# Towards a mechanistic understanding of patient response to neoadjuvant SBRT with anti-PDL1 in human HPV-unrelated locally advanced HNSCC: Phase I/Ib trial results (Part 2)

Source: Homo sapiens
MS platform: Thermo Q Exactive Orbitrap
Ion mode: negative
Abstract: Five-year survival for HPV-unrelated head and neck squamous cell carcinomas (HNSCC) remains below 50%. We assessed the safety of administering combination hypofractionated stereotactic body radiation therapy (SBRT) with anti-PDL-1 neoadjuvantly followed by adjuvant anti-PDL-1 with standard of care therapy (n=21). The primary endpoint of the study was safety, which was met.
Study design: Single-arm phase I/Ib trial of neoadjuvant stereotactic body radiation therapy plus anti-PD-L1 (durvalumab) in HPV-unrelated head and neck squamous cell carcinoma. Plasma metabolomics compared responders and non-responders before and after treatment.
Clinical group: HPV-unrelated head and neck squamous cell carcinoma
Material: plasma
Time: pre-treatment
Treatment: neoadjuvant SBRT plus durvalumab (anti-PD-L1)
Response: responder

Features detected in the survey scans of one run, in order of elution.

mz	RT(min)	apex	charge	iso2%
271.070	0.71	5.9e4	-	-
295.089	0.71	4.4e4	-	-
404.004	0.71	4.3e4	-	-
666.941	0.71	3.8e4	-	-
278.996	0.71	3.8e4	-	-
732.971	0.71	3.7e4	-	-
658.976	0.71	3.6e4	-	-
553.993	0.71	3.6e4	-	-
402.938	0.71	3.4e4	-	-
286.997	0.71	3.3e4	-	-
672.991	0.71	3.2e4	-	-
664.983	0.71	3.1e4	-	-
802.916	0.71	3.0e4	-	-
488.960	0.71	3.0e4	-	-
687.006	0.71	2.9e4	-	-
654.885	0.71	2.9e4	-	-
352.882	0.71	2.8e4	-	-
430.969	0.71	2.7e4	-	-
434.948	0.71	2.6e4	-	-
508.985	0.71	1.9e5	1	-
606.962	0.71	1.6e5	1	-
592.947	0.71	1.4e5	-	-
578.931	0.71	1.3e5	-	-
556.907	0.71	1.1e5	-	-
690.924	0.71	1.0e5	-	-
570.923	0.71	8.9e4	-	-
590.988	0.71	8.0e4	-	-
542.891	0.71	7.8e4	-	-
674.950	0.71	7.4e4	-	-
502.935	0.71	6.9e4	-	-
676.908	0.71	6.8e4	-	-
706.898	0.71	5.6e4	-	-
734.929	0.71	4.4e4	-	-
788.901	0.71	3.9e4	-	-
542.931	0.71	3.7e4	-	-
770.968	0.71	3.3e4	-	-
363.076	0.71	3.1e4	-	-
722.871	0.71	2.7e4	-	-
568.902	0.71	2.6e4	-	-
132.085	0.71	2.4e4	-	-
308.940	0.72	1.7e5	-	-
594.905	0.72	1.2e5	-	-
624.895	0.72	7.9e4	-	-
307.985	0.72	6.9e4	-	-
610.879	0.72	6.5e4	-	-
758.911	0.72	5.0e4	-	-
308.979	0.72	4.9e4	-	-
150.066	0.72	3.9e4	-	-
460.928	0.72	3.9e4	-	-
774.886	0.72	3.7e4	-	-
187.072	0.72	2.7e4	-	-
352.921	0.72	2.6e4	-	-
366.919	0.72	2.5e4	-	-
626.893	0.72	2.1e4	-	-
608.921	0.73	1.4e5	-	-
494.970	0.73	1.4e5	-	-
294.924	0.73	1.3e5	-	-
144.972	0.73	1.2e5	-	-
173.496	0.73	1.1e5	-	-
480.954	0.73	8.0e4	-	-
660.935	0.73	7.8e4	-	-
170.118	0.73	5.9e4	-	-
646.919	0.73	5.4e4	-	-
392.901	0.73	5.4e4	-	-
280.948	0.73	4.2e4	-	-
744.896	0.73	4.1e4	-	-
378.925	0.73	3.8e4	-	-
281.073	0.73	3.6e4	-	-
279.953	0.73	3.5e4	-	-
349.060	0.73	3.4e4	-	-
446.912	0.73	2.6e4	-	-
644.960	0.73	2.6e4	-	-
324.953	0.73	2.5e4	-	-
558.865	0.73	2.1e4	-	-
444.914	0.73	1.8e5	-	-
199.069	0.73	1.6e5	-	-
662.893	0.73	6.6e4	-	-
562.957	0.73	5.3e4	-	-
678.867	0.73	4.3e4	-	-
528.916	0.73	4.0e4	-	-
548.941	0.73	4.0e4	-	-
664.851	0.73	3.9e4	-	-
728.923	0.73	3.9e4	-	-
730.881	0.73	3.6e4	-	-
502.873	0.73	2.9e4	-	-
388.922	0.73	2.6e4	-	-
459.933	0.73	2.6e4	-	-
708.857	0.73	2.5e4	-	-
365.034	0.74	2.1e4	-	-
362.911	0.75	1.8e5	-	-
398.951	0.75	1.7e5	-	-
512.902	0.75	1.5e5	-	-
187.006	0.75	1.3e5	-	-
498.886	0.75	1.0e5	-	-
580.889	0.75	1.0e5	-	-
564.915	0.75	8.6e4	-	-
528.876	0.75	7.1e4	-	-
466.938	0.75	6.7e4	-	-
550.900	0.75	6.2e4	-	-
460.888	0.75	5.9e4	-	-
648.877	0.75	5.7e4	-	-
692.882	0.75	5.5e4	-	-
331.967	0.75	4.8e4	-	-
514.860	0.75	4.7e4	-	-
596.863	0.75	4.6e4	-	-
632.903	0.75	4.5e4	-	-
446.872	0.75	4.4e4	-	-
582.848	0.75	3.8e4	-	-
716.866	0.75	3.6e4	-	-
378.885	0.75	3.2e4	-	-
266.932	0.75	3.2e4	-	-
634.861	0.75	3.1e4	-	-
240.928	0.75	3.1e4	-	-
430.936	0.75	2.8e4	-	-
514.899	0.75	2.8e4	-	-
404.896	0.75	2.7e4	-	-
486.899	0.75	2.7e4	-	-
352.903	0.75	2.5e4	-	-
732.839	0.75	2.4e4	-	-
324.913	0.75	2.3e4	-	-
500.884	0.75	2.2e4	-	-
488.857	0.75	2.1e4	-	-
267.057	0.75	2.1e4	-	-
432.895	0.75	1.9e4	-	-
472.884	0.75	1.7e4	-	-
482.912	0.76	1.3e5	-	-
430.899	0.76	1.2e5	-	-
384.935	0.76	8.8e4	-	-
566.873	0.76	5.9e4	-	-
484.870	0.76	5.7e4	-	-
306.919	0.76	4.7e4	-	-
348.934	0.76	3.5e4	-	-
534.925	0.76	3.0e4	-	-
364.909	0.76	3.0e4	-	-
746.854	0.76	2.8e4	-	-
500.844	0.76	2.8e4	-	-
336.930	0.76	1.9e4	-	-
425.017	0.76	1.9e4	-	-
420.869	0.76	1.8e4	-	-
452.923	0.76	3.2e4	-	-
331.000	0.76	3.0e4	-	-
346.974	0.76	2.7e4	-	-
201.025	0.76	2.5e4	-	-
432.857	0.76	2.5e4	-	-
348.896	0.77	1.3e5	-	-
400.909	0.77	1.1e5	-	-
416.883	0.77	7.5e4	-	-
468.896	0.77	6.7e4	-	-
316.984	0.77	4.6e4	-	-
400.945	0.77	3.9e4	-	-
552.858	0.77	3.1e4	-	-
536.884	0.77	3.1e4	-	-
416.920	0.77	2.9e4	-	-
364.869	0.77	2.8e4	-	-
618.887	0.77	2.3e4	-	-
604.849	0.77	2.1e4	-	-
484.907	0.77	2.0e4	-	-
212.920	0.77	1.8e4	-	-
322.932	0.77	1.5e4	-	-
280.908	0.78	1.1e5	-	-
234.981	0.78	8.5e4	-	-
254.926	0.78	8.0e4	-	-
254.905	0.78	5.4e4	-	-
85.039	0.78	5.0e4	-	-
172.985	0.78	4.8e4	-	-
322.893	0.78	4.6e4	-	-
332.958	0.78	4.5e4	-	-
402.904	0.78	4.2e4	-	-
248.997	0.78	3.7e4	-	-
171.001	0.78	3.4e4	-	-
370.956	0.78	3.3e4	-	-
536.862	0.78	3.1e4	-	-
440.901	0.78	2.8e4	-	-
520.889	0.78	2.3e4	-	-
256.903	0.78	2.2e4	-	-
308.915	0.78	2.1e4	-	-
308.961	0.78	2.0e4	-	-
354.862	0.78	2.0e4	-	-
324.890	0.78	1.9e4	-	-
172.940	0.78	1.8e4	-	-
468.932	0.78	1.8e4	-	-
550.878	0.78	1.6e4	-	-
422.849	0.78	1.4e4	-	-
288.953	0.78	1.3e5	-	-
304.927	0.78	1.2e5	-	-
166.993	0.78	9.5e4	-	-
130.956	0.78	9.3e4	-	-
318.943	0.78	8.5e4	-	-
302.969	0.78	7.2e4	-	-
372.914	0.78	7.0e4	-	-
250.955	0.78	6.1e4	-	-
386.930	0.78	5.6e4	-	-
388.889	0.78	5.5e4	-	-
338.888	0.78	4.5e4	-	-
522.847	0.78	4.5e4	-	-
334.917	0.78	4.3e4	-	-
142.995	0.78	3.4e4	-	-
590.835	0.78	3.1e4	-	-
322.914	0.78	3.0e4	-	-
456.876	0.78	2.9e4	-	-
452.902	0.78	2.7e4	-	-
120.926	0.78	2.4e4	-	-
606.809	0.78	2.3e4	-	-
404.862	0.78	2.3e4	-	-
418.879	0.78	2.0e4	-	-
486.867	0.78	2.0e4	-	-
574.861	0.78	1.9e4	-	-
580.806	0.78	1.7e4	-	-
436.927	0.78	1.4e4	-	-
236.939	0.79	1.1e5	-	-
320.901	0.79	6.8e4	-	-
454.860	0.79	4.8e4	-	-
438.886	0.79	4.6e4	-	-
356.940	0.79	3.6e4	-	-
538.821	0.79	3.5e4	-	-
506.873	0.79	3.1e4	-	-
210.936	0.79	2.9e4	-	-
294.898	0.79	2.7e4	-	-
262.955	0.79	2.0e4	-	-
246.981	0.79	1.8e4	-	-
406.875	0.79	1.7e4	-	-
302.911	0.80	1.7e5	-	-
286.937	0.80	1.4e5	-	-
370.899	0.80	8.8e4	-	-
270.900	0.80	7.3e4	-	-
386.873	0.80	6.6e4	-	-
354.925	0.80	6.4e4	-	-
316.927	0.80	5.5e4	-	-
300.953	0.80	4.0e4	-	-
292.882	0.80	3.9e4	-	-
384.915	0.80	3.8e4	-	-
186.938	0.80	3.7e4	-	-
252.913	0.80	3.7e4	-	-
276.908	0.80	3.7e4	-	-
358.878	0.80	3.6e4	-	-
373.002	0.80	3.4e4	-	-
326.930	0.80	3.1e4	-	-
278.924	0.80	3.1e4	-	-
470.833	0.80	3.1e4	-	-
400.889	0.80	3.0e4	-	-
334.859	0.80	2.7e4	-	-
426.865	0.80	2.7e4	-	-
368.940	0.80	2.6e4	-	-
422.912	0.80	2.6e4	-	-
360.869	0.80	2.4e4	-	-
468.875	0.80	2.4e4	-	-
201.037	0.80	2.2e4	-	-
336.875	0.80	2.2e4	-	-
376.843	0.80	2.1e4	-	-
494.852	0.80	2.1e4	-	-
330.943	0.80	2.0e4	-	-
444.831	0.80	1.8e4	-	-
398.931	0.80	1.8e4	-	-
394.917	0.80	1.7e4	-	-
478.879	0.80	1.7e4	-	-
226.910	0.80	1.7e4	-	-
344.895	0.80	1.5e4	-	-
266.929	0.80	1.5e4	-	-
330.034	0.80	1.5e4	-	-
440.881	0.80	1.3e4	-	-
244.898	0.80	1.2e4	-	-
318.885	0.80	8.9e4	-	-
232.965	0.80	6.3e4	-	-
208.921	0.80	5.1e4	-	-
342.904	0.80	4.2e4	-	-
410.891	0.80	3.0e4	-	-
332.901	0.80	2.7e4	-	-
286.874	0.80	2.5e4	-	-
308.856	0.80	2.3e4	-	-
402.846	0.80	2.1e4	-	-
236.922	0.80	1.7e4	-	-
210.918	0.80	1.6e4	-	-
306.864	0.80	1.5e4	-	-
442.839	0.80	1.3e4	-	-
250.898	0.81	1.0e5	-	-
168.951	0.81	8.2e4	-	-
258.942	0.81	7.9e4	-	-
144.953	0.81	5.3e4	-	-
114.979	0.81	4.9e4	-	-
182.967	0.81	3.5e4	-	-
180.930	0.81	3.2e4	-	-
94.924	0.81	3.0e4	-	-
142.948	0.81	2.4e4	-	-
264.914	0.81	2.1e4	-	-
288.932	0.81	2.1e4	-	-
197.004	0.81	1.9e4	-	-
168.972	0.81	1.7e4	-	-
248.913	0.81	1.6e4	-	-
304.907	0.81	1.4e4	-	-
306.898	0.81	1.3e4	-	-
372.836	0.81	1.2e4	-	-
330.859	0.81	1.2e4	-	-
108.901	0.81	1.0e4	-	-
274.916	0.82	9.8e4	-	-
248.939	0.82	6.4e4	-	-
290.890	0.82	5.3e4	-	-
99.924	0.82	5.2e4	-	-
224.895	0.82	5.1e4	-	-
340.888	0.82	3.4e4	-	-
232.944	0.82	3.4e4	-	-
356.862	0.82	3.2e4	-	-
129.016	0.82	3.1e4	-	-
202.912	0.82	2.1e4	-	-
230.947	0.82	2.0e4	-	-
226.931	0.82	1.9e4	-	-
324.914	0.82	1.9e4	-	-
272.958	0.82	1.9e4	-	-
226.892	0.82	1.9e4	-	-
240.869	0.82	1.8e4	-	-
252.896	0.82	1.6e4	-	-
380.880	0.82	1.2e4	-	-
185.090	0.82	1.1e4	-	-
346.833	0.82	1.0e4	-	-
208.983	0.82	9.9e3	-	-
308.877	0.82	8.4e3	-	-
190.954	0.83	1.9e5	-	-
206.928	0.83	1.8e5	-	-
100.963	0.83	1.2e5	-	-
272.901	0.83	6.9e4	-	-
166.935	0.83	4.6e4	-	-
118.950	0.83	3.8e4	-	-
256.927	0.83	3.4e4	-	-
150.961	0.83	2.9e4	-	-
312.893	0.83	2.7e4	-	-
160.948	0.83	2.5e4	-	-
264.887	0.83	2.3e4	-	-
134.924	0.83	2.1e4	-	-
76.957	0.83	1.5e4	-	-
296.919	0.83	1.5e4	-	-
90.934	0.83	1.4e4	-	-
160.934	0.83	1.0e4	-	-
198.892	0.83	9.4e3	-	-
396.855	0.83	9.4e3	-	-
182.909	0.83	9.2e3	-	-
370.878	0.83	8.1e3	-	-
162.959	0.84	1.1e5	-	-
244.905	0.84	7.5e4	-	-
220.887	0.84	7.1e4	-	-
162.967	0.84	6.1e4	-	-
222.902	0.84	5.6e4	-	-
288.875	0.84	5.0e4	-	-
260.880	0.84	4.6e4	-	-
196.899	0.84	4.4e4	-	-
188.938	0.84	4.4e4	-	-
220.944	0.84	4.3e4	-	-
180.925	0.84	4.1e4	-	-
154.927	0.84	4.1e4	-	-
228.931	0.84	3.9e4	-	-
204.970	0.84	3.9e4	-	-
310.878	0.84	3.0e4	-	-
262.872	0.84	2.7e4	-	-
144.975	0.84	2.3e4	-	-
278.846	0.84	2.2e4	-	-
326.851	0.84	2.1e4	-	-
242.905	0.84	2.0e4	-	-
200.954	0.84	1.9e4	-	-
286.916	0.84	1.9e4	-	-
328.867	0.84	1.8e4	-	-
182.922	0.84	1.8e4	-	-
212.873	0.84	1.7e4	-	-
198.897	0.84	1.6e4	-	-
302.890	0.84	1.6e4	-	-
280.861	0.84	1.5e4	-	-
238.910	0.84	1.4e4	-	-
302.864	0.84	1.4e4	-	-
304.849	0.84	1.4e4	-	-
264.869	0.84	1.4e4	-	-
350.870	0.84	1.3e4	-	-
156.924	0.84	1.3e4	-	-
366.844	0.84	1.3e4	-	-
164.977	0.84	1.2e4	-	-
318.838	0.84	1.2e4	-	-
200.923	0.84	1.1e4	-	-
184.949	0.84	1.1e4	-	-
246.898	0.84	1.0e4	-	-
425.949	0.84	1.0e4	-	-
409.975	0.84	9.7e3	-	-
208.926	0.84	9.4e3	-	-
394.838	0.84	8.8e3	-	-
276.853	0.84	8.8e3	-	-
102.961	0.84	8.2e3	-	-
345.999	0.84	7.7e3	-	-
178.933	0.85	8.9e4	-	-
385.957	0.85	2.4e4	-	-
240.889	0.85	2.0e4	-	-
224.916	0.85	1.3e4	-	-
222.884	0.85	1.1e4	-	-
399.961	0.85	1.1e4	-	-
280.882	0.85	9.7e3	-	-
270.942	0.85	8.4e3	-	-
176.909	0.85	7.2e3	-	-
204.913	0.86	7.4e4	-	-
122.966	0.86	3.0e4	-	-
138.940	0.86	2.3e4	-	-
180.951	0.86	2.3e4	-	-
148.043	0.86	2.2e4	-	-
216.928	0.86	2.0e4	-	-
133.013	0.86	1.2e4	-	-
236.861	0.86	1.1e4	-	-
214.866	0.86	8.7e3	-	-
